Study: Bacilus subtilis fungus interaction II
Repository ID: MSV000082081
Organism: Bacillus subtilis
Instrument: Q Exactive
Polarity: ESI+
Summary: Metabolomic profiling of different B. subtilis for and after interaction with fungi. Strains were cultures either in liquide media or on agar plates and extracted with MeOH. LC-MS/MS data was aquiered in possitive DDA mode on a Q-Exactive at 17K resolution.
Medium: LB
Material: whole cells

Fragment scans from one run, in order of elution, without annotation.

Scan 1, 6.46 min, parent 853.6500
91.974,"7"
111.993,"5"
117.900,"6"
242.154,"12"
270.149,"13"
287.285,"6"
288.160,"27"
288.962,"6"
298.145,"7"
306.170,"23"
316.156,"23"
319.861,"6"
327.973,"7"
334.165,"94"
352.176,"100"

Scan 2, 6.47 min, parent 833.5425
91.058,"11"
157.102,"5"
159.081,"5"
167.056,"6"
175.076,"5"
185.096,"6"
203.107,"7"
213.092,"23"
231.102,"52"
239.094,"9"
249.112,"58"
259.096,"19"
267.087,"6"
277.107,"80"
289.162,"6"
295.118,"100"
299.061,"23"
334.203,"6"
355.072,"7"
356.072,"8"
435.951,"5"
702.428,"5"

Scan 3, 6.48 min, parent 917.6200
92.017,"5"
220.956,"6"
241.087,"6"
245.081,"19"
287.091,"9"
305.102,"10"
807.674,"7"
857.601,"8"
917.628,"100"

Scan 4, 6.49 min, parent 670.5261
135.080,"7"
153.054,"6"
161.059,"10"
163.075,"46"
179.070,"5"
181.050,"75"
181.086,"17"
191.071,"4"
202.088,"4"
207.065,"31"
209.082,"33"
225.077,"6"
235.061,"31"
253.071,"100"
271.082,"3"
309.100,"3"
309.132,"33"
327.144,"5"
383.205,"3"
447.344,"4"
502.154,"3"

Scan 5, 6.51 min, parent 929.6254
280.169,"3"
293.173,"3"
308.166,"3"
309.168,"5"
326.175,"12"
327.179,"5"
344.191,"4"
349.178,"4"
420.774,"3"
697.122,"3"
699.331,"3"
869.624,"16"
929.616,"100"

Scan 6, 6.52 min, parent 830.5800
139.039,"1"
157.051,"1"
242.155,"10"
243.139,"4"
260.164,"6"
270.149,"6"
288.159,"12"
298.143,"1"
306.171,"1"
316.155,"5"
334.165,"7"
352.177,"5"
374.158,"1"
486.282,"5"
489.320,"1"
546.306,"1"
575.362,"1"
598.409,"5"
658.431,"4"
710.534,"4"
770.557,"11"
830.577,"100"

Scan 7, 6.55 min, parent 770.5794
90.977,"14"
158.964,"24"
187.076,"12"
189.091,"3"
205.086,"25"
215.070,"4"
223.097,"10"
226.952,"48"
233.081,"19"
251.091,"46"
269.102,"100"
362.929,"8"
770.577,"4"

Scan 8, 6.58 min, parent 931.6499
203.106,"5"
213.091,"11"
231.102,"19"
241.087,"6"
259.096,"56"
277.106,"17"
287.090,"23"
288.768,"5"
305.102,"29"
321.726,"5"
323.112,"30"
379.364,"5"
405.956,"5"
708.288,"5"
871.622,"8"
915.286,"5"
931.651,"100"

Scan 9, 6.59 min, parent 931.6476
123.918,"5"
170.942,"5"
201.203,"5"
213.092,"8"
231.102,"21"
241.087,"11"
259.096,"61"
266.287,"5"
277.107,"25"
284.884,"5"
287.090,"11"
305.102,"31"
323.112,"18"
379.145,"4"
695.174,"5"
699.477,"6"
755.349,"5"
871.633,"20"
931.649,"100"

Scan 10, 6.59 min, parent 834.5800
208.097,"59"
226.109,"33"
236.091,"22"
249.113,"31"
254.103,"96"
259.097,"37"
260.100,"30"
267.086,"33"
268.092,"23"
272.114,"20"
277.107,"32"
285.096,"34"
286.101,"27"
295.118,"100"
296.120,"27"
338.233,"37"
366.229,"90"
384.239,"18"
538.373,"26"
722.503,"18"
735.041,"18"
774.541,"38"

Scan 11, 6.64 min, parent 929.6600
107.117,"9"
241.931,"10"
242.153,"17"
270.150,"14"
272.165,"18"
288.160,"22"
298.145,"14"
303.172,"41"
304.155,"15"
316.156,"17"
321.181,"90"
349.176,"20"
362.160,"18"
367.187,"42"
451.242,"19"
507.834,"11"
631.533,"13"
645.418,"17"
757.537,"47"
809.596,"18"
869.648,"100"

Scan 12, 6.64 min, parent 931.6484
185.097,"3"
203.107,"3"
213.091,"18"
215.107,"4"
231.102,"20"
233.117,"5"
241.086,"16"
243.103,"7"
259.097,"58"
261.111,"5"
277.108,"22"
287.091,"27"
295.119,"3"
305.102,"61"
323.113,"54"
501.321,"11"
587.358,"3"
647.384,"3"
699.483,"4"
759.509,"9"
871.631,"18"
931.649,"100"

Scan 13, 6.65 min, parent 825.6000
171.066,"5"
203.797,"4"
242.233,"4"
276.121,"4"
303.206,"37"
317.186,"7"
317.223,"40"
343.202,"7"
345.218,"74"
361.216,"5"
388.247,"90"
389.205,"23"
401.182,"3"
417.297,"6"
477.319,"31"
575.432,"4"
653.454,"5"
673.282,"4"
689.778,"4"
825.599,"100"

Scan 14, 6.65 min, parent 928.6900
242.156,"3"
243.139,"2"
244.169,"5"
270.149,"12"
272.166,"5"
274.144,"3"
288.159,"13"
290.175,"2"
298.144,"6"
316.154,"9"
326.176,"3"
344.149,"3"
362.161,"19"
380.172,"9"
390.191,"2"
489.322,"2"
532.290,"7"
644.416,"8"
673.466,"3"
756.539,"13"
868.662,"18"
928.687,"100"

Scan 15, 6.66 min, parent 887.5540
85.028,"12"
97.029,"5"
127.039,"3"
405.136,"7"
645.253,"3"
645.349,"35"
775.534,"5"
813.757,"4"
887.547,"100"

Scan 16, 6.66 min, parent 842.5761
159.082,"2"
169.049,"2"
173.060,"2"
226.159,"2"
227.144,"2"
254.155,"11"
255.138,"3"
272.165,"7"
273.149,"3"
282.148,"16"
300.160,"22"
301.143,"2"
310.143,"2"
318.170,"7"
328.154,"4"
346.165,"20"
364.176,"9"
498.280,"5"
610.406,"4"
670.432,"6"
782.553,"12"
842.576,"100"

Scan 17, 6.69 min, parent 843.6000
148.181,"2"
151.040,"2"
179.975,"3"
193.135,"3"
219.175,"5"
232.134,"3"
259.144,"9"
277.154,"16"
305.149,"32"
323.160,"10"
346.166,"3"
417.275,"3"
497.336,"4"
649.478,"3"
671.459,"4"
761.602,"12"
783.584,"48"
843.600,"100"

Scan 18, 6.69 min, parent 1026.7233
77.037,"3"
87.946,"4"
101.955,"4"
103.864,"4"
190.771,"4"
280.169,"9"
308.165,"18"
326.176,"20"
336.160,"9"
354.170,"16"
372.181,"9"
400.174,"6"
418.185,"14"
684.756,"5"
912.766,"5"
966.702,"8"
1026.724,"100"

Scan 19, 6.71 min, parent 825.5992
75.891,"4"
91.931,"4"
110.060,"4"
129.936,"3"
133.100,"4"
176.107,"5"
194.118,"5"
216.101,"6"
303.207,"65"
307.124,"4"
317.188,"7"
317.223,"4"
328.332,"4"
345.217,"73"
388.246,"100"
389.210,"6"
477.318,"14"
575.429,"6"
690.359,"4"
825.596,"53"

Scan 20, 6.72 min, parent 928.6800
158.843,"2"
179.071,"3"
242.156,"10"
244.171,"4"
270.150,"12"
272.163,"2"
288.161,"13"
298.145,"11"
316.154,"9"
334.165,"2"
344.152,"3"
353.436,"2"
362.162,"11"
380.172,"4"
400.248,"3"
532.290,"4"
644.416,"4"
673.476,"3"
756.546,"14"
787.003,"3"
868.661,"16"
928.688,"100"

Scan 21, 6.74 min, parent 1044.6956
91.090,"5"
91.931,"6"
118.986,"5"
295.169,"8"
312.195,"9"
322.180,"19"
340.191,"32"
350.176,"8"
358.202,"8"
368.187,"24"
386.196,"24"
404.209,"7"
432.204,"7"
484.499,"7"
558.051,"6"
883.709,"6"
984.668,"9"
1044.697,"100"

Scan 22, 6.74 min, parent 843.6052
193.133,"9"
216.074,"2"
231.148,"4"
232.133,"4"
259.146,"9"
277.156,"16"
278.139,"3"
283.995,"2"
288.124,"3"
295.164,"4"
305.149,"24"
323.160,"9"
346.165,"4"
407.292,"4"
497.331,"3"
671.460,"4"
755.512,"3"
761.600,"5"
783.590,"33"
843.604,"100"

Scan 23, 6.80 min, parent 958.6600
83.983,"3"
91.926,"4"
176.979,"3"
244.134,"3"
286.180,"6"
296.164,"6"
309.371,"3"
314.175,"18"
324.158,"3"
342.171,"12"
360.181,"4"
370.167,"5"
388.176,"5"
406.188,"12"
646.357,"3"
652.358,"4"
713.344,"3"
754.286,"4"
786.516,"4"
898.628,"17"
958.659,"100"

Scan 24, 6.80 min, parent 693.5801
121.065,"20"
131.850,"4"
135.081,"7"
174.129,"18"
186.055,"5"
202.123,"11"
204.139,"100"
276.123,"72"
294.133,"85"
326.754,"5"
552.506,"22"
684.518,"5"

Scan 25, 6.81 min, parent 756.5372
186.997,"3"
228.141,"3"
246.148,"5"
247.134,"4"
256.133,"13"
274.143,"19"
302.140,"15"
320.149,"31"
472.262,"4"
584.391,"7"
644.413,"5"
696.517,"4"
756.539,"100"

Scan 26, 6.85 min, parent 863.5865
102.121,"3"
173.097,"4"
199.249,"3"
201.091,"13"
203.107,"6"
205.087,"5"
207.100,"4"
219.102,"22"
229.086,"21"
231.101,"4"
247.097,"47"
265.108,"17"
275.093,"24"
283.118,"6"
293.102,"38"
311.112,"34"
560.761,"3"
691.445,"4"
773.888,"5"
803.562,"7"
863.586,"100"

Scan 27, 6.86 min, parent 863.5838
118.104,"3"
201.091,"5"
205.086,"3"
207.102,"3"
219.102,"15"
221.276,"2"
229.087,"5"
231.102,"4"
247.096,"25"
249.114,"3"
256.167,"2"
265.107,"14"
275.091,"15"
283.118,"3"
293.102,"26"
311.112,"27"
320.055,"2"
343.095,"3"
691.439,"9"
803.565,"12"
836.452,"3"
863.586,"100"

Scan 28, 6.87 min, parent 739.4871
198.975,"45"
359.069,"3"
504.966,"4"
575.428,"10"
739.489,"100"

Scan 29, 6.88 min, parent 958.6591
87.017,"2"
133.150,"3"
203.235,"3"
268.169,"5"
296.165,"14"
298.179,"3"
314.175,"18"
324.162,"4"
332.186,"3"
342.171,"17"
360.180,"6"
370.164,"12"
377.123,"2"
388.176,"14"
406.188,"13"
656.211,"2"
726.493,"9"
786.515,"3"
828.320,"3"
838.610,"5"
898.640,"10"
958.658,"100"

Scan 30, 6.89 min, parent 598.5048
109.065,"33"
155.070,"7"
181.050,"100"
199.060,"62"
